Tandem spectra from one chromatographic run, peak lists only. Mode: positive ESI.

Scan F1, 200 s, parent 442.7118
[442.7114:100.0],[103.0374:44.7],[133.0842:18.9],[177.1142:16.8],[217.1065:14.9],[151.0656:13.2],[87.0453:10.5],[221.1394:10.5],[103.0766:10.0],[239.1210:9.2],[243.1518:8.8],[440.1988:8.1],[104.0425:8.0],[199.1282:8.0]

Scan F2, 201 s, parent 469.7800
[133.0856:100.0],[89.0595:95.3],[461.2627:66.8],[188.1027:45.4],[177.1126:42.7],[461.7688:30.8],[254.1457:24.9],[210.1141:23.3],[103.0377:21.3],[144.0763:20.8],[166.0902:20.8],[461.2141:20.2],[232.1300:18.7],[276.1515:18.2]

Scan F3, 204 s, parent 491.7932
[483.2838:100.0],[89.0593:98.6],[133.0885:73.0],[188.1009:38.4],[166.0887:27.7],[483.7743:26.0],[254.1421:24.2],[491.7918:24.2],[480.7969:23.9],[483.2245:23.5],[189.0439:20.1],[485.4432:18.7],[472.3002:17.7],[202.9387:17.0]

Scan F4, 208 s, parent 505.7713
[103.0377:100.0],[505.7742:74.5],[239.1175:44.9],[89.0590:40.8],[133.0857:37.1],[261.1321:32.0],[217.1050:25.0],[151.0670:24.3],[173.0793:22.2],[177.1107:21.5],[103.0736:19.8],[203.0745:19.7],[147.1010:19.5],[147.0652:16.9]

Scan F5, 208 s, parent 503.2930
[103.0375:100.0],[501.2366:54.0],[261.1334:51.9],[133.0870:42.3],[177.1130:35.4],[501.7427:32.3],[243.1495:26.1],[199.1296:24.1],[89.0601:23.7],[147.1044:22.0],[239.1225:22.0],[207.1247:18.2],[113.0568:17.2],[173.0826:17.2]

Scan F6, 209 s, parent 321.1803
[196.0949:100.0],[303.1674:80.8],[321.1777:77.0],[168.1001:74.1],[293.1842:52.7],[150.0903:46.6],[178.0859:43.3],[136.0732:32.8],[108.0789:28.5],[304.1676:26.8],[275.1693:21.0],[126.0893:18.9],[197.0960:13.9],[169.1043:13.6]

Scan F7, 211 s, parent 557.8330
[549.3206:100.0],[549.8192:62.6],[89.0596:61.3],[546.8391:58.6],[177.1125:56.0],[210.1201:45.3],[254.1448:37.3],[134.0847:36.9],[232.1255:36.5],[155.1009:32.4],[188.1001:31.6],[550.3361:31.1],[276.1576:30.7],[133.0857:28.4]

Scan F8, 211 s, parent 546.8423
[545.2826:100.0],[89.0581:65.6],[103.0375:55.5],[133.0851:51.0],[541.2844:30.5],[177.1098:29.9],[305.1588:25.7],[131.0690:22.7],[191.0921:20.1],[243.1527:19.2],[102.0689:18.2],[147.0632:17.9],[188.1010:17.5],[134.0904:16.6]

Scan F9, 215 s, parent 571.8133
[571.8110:100.0],[103.0400:87.0],[177.1105:50.6],[133.0845:32.7],[89.0582:29.7],[569.3301:29.4],[147.0656:26.7],[195.0912:26.7],[163.0962:23.0],[235.1141:22.7],[563.8033:18.8],[117.0919:18.2],[124.0791:17.3],[221.1369:16.7]

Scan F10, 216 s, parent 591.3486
[103.0393:100.0],[591.3428:65.7],[147.0623:44.7],[133.0836:41.8],[589.3036:38.8],[283.1461:30.9],[89.0572:25.0],[589.7936:23.0],[582.8339:21.9],[585.3100:20.2],[195.0936:18.8],[369.2165:18.8],[177.1143:18.3],[235.1183:18.3]

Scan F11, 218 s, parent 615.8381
[615.8380:100.0],[103.0377:85.7],[613.3554:51.7],[613.8635:33.1],[261.1303:27.0],[147.0649:26.5],[177.1121:24.5],[89.0594:23.2],[607.3272:22.4],[133.0869:21.5],[195.0948:18.0],[604.8484:17.1],[607.8231:13.0],[243.9387:12.2]

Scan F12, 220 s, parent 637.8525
[637.8494:100.0],[103.0388:28.4],[147.0648:23.4],[635.8736:23.1],[635.3798:17.2],[133.0835:12.5],[629.3430:10.5],[634.8939:7.4],[626.8694:6.6],[217.1040:6.0],[627.3662:5.3],[87.0426:5.0],[238.1685:5.0],[261.1326:4.8]

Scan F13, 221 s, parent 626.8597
[624.0334:100.0],[623.0331:80.5],[103.0376:18.8],[245.9368:11.1],[217.1071:10.8],[352.9528:8.7],[243.9430:8.3],[274.9449:8.1],[625.0375:7.6],[192.1014:7.4],[177.1207:7.0],[477.9881:6.8],[289.9491:6.7],[309.1963:6.6]

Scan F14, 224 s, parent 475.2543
[475.2500:100.0],[133.0854:15.3],[188.1051:15.3],[144.0781:12.6],[243.1462:12.2],[89.0593:10.6],[177.1145:8.9],[221.1502:7.9],[300.8370:7.3],[265.0392:6.9],[152.0586:6.2],[175.0975:6.1],[473.5680:6.1],[393.2259:5.8]

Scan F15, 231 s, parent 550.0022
[133.0845:100.0],[89.0594:97.5],[177.1107:45.1],[155.0999:27.9],[117.0897:23.1],[80.0522:19.5],[103.0408:17.8],[146.0976:16.7],[124.0797:15.3],[210.1175:14.2],[87.0460:13.4],[243.1467:12.8],[134.0899:12.0],[371.2311:12.0]

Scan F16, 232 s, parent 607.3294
[607.3304:100.0],[103.0389:3.9],[604.3823:3.3],[580.3861:3.3],[605.3201:3.1],[365.0231:2.6],[249.1481:2.6],[497.9052:2.2],[150.0181:2.0],[347.1937:1.9],[280.1574:1.8],[217.1297:1.8],[503.6064:1.8],[398.2278:1.7]

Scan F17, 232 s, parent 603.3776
[215.1269:100.0],[603.3746:20.5],[585.3447:17.3],[216.1340:17.0],[259.1501:17.0],[567.3351:12.1],[197.1122:11.8],[89.0595:11.3],[303.1768:10.3],[568.3449:8.2],[586.3564:7.2],[217.1279:7.1],[391.2278:7.1],[345.1846:6.6]

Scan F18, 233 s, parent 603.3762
[215.1251:100.0],[603.3812:33.6],[133.0854:26.1],[259.1609:20.6],[391.2237:15.0],[329.1978:13.6],[567.3585:13.6],[214.8057:11.4],[504.2600:11.4],[172.0534:10.8],[303.1828:10.3],[221.7876:10.0],[304.1877:10.0],[213.1351:9.7]

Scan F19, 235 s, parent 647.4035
[215.1268:100.0],[647.4070:29.7],[259.1568:19.7],[133.0880:15.7],[197.1125:12.7],[630.3719:11.1],[645.0072:11.1],[611.3519:10.6],[125.0972:10.0],[629.3782:9.8],[216.1266:9.0],[117.0901:8.8],[282.0754:8.8],[644.0193:7.9]

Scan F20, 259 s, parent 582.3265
[582.3273:100.0],[579.3353:64.6],[580.3430:27.0],[214.0496:8.5],[243.1588:8.3],[199.1229:7.2],[284.1838:7.2],[177.9493:7.0],[538.0004:6.4],[540.0619:6.4],[549.3547:6.2],[249.1705:6.0],[257.2205:6.0],[116.9930:5.8]

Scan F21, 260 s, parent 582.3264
[582.3265:100.0],[579.3341:39.0],[580.3387:22.8],[554.3389:3.7],[89.0593:2.1],[364.3437:1.9],[221.1438:1.6],[465.2513:1.6],[514.6057:1.6],[578.9846:1.6],[206.8856:1.6]

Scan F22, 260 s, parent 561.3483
[235.1429:100.0],[171.1484:92.3],[199.1440:89.8],[263.1366:68.6],[561.3463:68.6],[461.2721:61.5],[362.2134:50.5],[136.0732:41.3],[462.2756:32.1],[397.2771:27.6],[532.3486:26.8],[298.2114:21.7],[144.1112:20.9],[317.1880:16.1]

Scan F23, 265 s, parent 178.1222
[178.1203:100.0],[119.0456:17.1],[176.0208:6.2],[120.0528:5.7],[91.0543:4.6],[156.9761:4.4],[110.0542:3.5]

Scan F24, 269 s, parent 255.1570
[195.1372:100.0],[193.1645:10.7],[104.0541:8.1],[139.0755:7.8],[136.0816:7.5],[208.1664:7.5],[123.0839:7.3],[199.0965:7.3],[95.0860:7.0],[107.0663:6.5],[167.1394:6.5],[237.1455:6.5],[81.0717:6.2],[137.0989:6.2]

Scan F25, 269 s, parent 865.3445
[865.3491:100.0],[430.1353:14.1],[786.2753:10.9],[413.1267:9.6],[583.1812:9.6],[862.3947:9.6],[243.1321:9.3],[801.7124:9.3],[839.0811:9.3],[861.3929:9.3],[757.8488:9.0],[822.1221:9.0],[281.0953:8.4],[193.0475:8.0]

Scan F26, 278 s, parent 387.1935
[387.1960:100.0],[341.1985:13.1],[131.9790:11.6],[270.1917:11.6],[335.2205:11.0],[362.0332:11.0],[248.9205:10.7],[325.2531:10.7],[159.1207:10.4],[337.4160:10.4],[97.0644:9.2],[177.0146:8.9],[231.0585:8.9],[334.7293:8.9]

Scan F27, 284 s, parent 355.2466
[337.2301:100.0],[303.1701:84.9],[297.1768:58.5],[353.2509:52.8],[264.1003:50.9],[308.2574:50.9],[353.2204:50.9],[175.1458:49.1],[270.2537:49.1],[279.1247:47.2],[165.0520:41.5],[279.1942:41.5],[293.1989:41.5],[317.2121:41.5]

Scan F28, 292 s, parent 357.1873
[357.1868:100.0],[238.0353:10.7],[336.2177:10.7],[337.1313:9.6],[299.1816:9.4],[355.1295:8.9],[276.1502:8.2],[118.0009:7.6],[355.2685:7.6],[328.2707:7.3],[265.1578:7.1],[313.1652:6.5],[348.0716:6.0],[113.0952:5.1]

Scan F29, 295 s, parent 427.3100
[171.1364:100.0],[409.2788:14.1],[172.1417:7.8],[177.1105:6.7],[89.0601:5.8]

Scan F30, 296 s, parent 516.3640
[171.1370:100.0],[514.3588:24.0],[497.3309:19.5],[172.1407:9.3],[498.3363:5.5],[133.0867:5.1],[89.0596:4.2]

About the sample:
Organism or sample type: Homo sapiens
MS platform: maXis impact HD
Study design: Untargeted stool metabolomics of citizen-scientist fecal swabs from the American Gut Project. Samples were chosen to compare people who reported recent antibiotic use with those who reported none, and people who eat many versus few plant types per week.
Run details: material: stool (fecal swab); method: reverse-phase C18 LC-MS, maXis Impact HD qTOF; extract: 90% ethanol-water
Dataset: American Gut Phase 1 - Metabolomics
Tags: human, stool, fecal, metabolome
MassIVE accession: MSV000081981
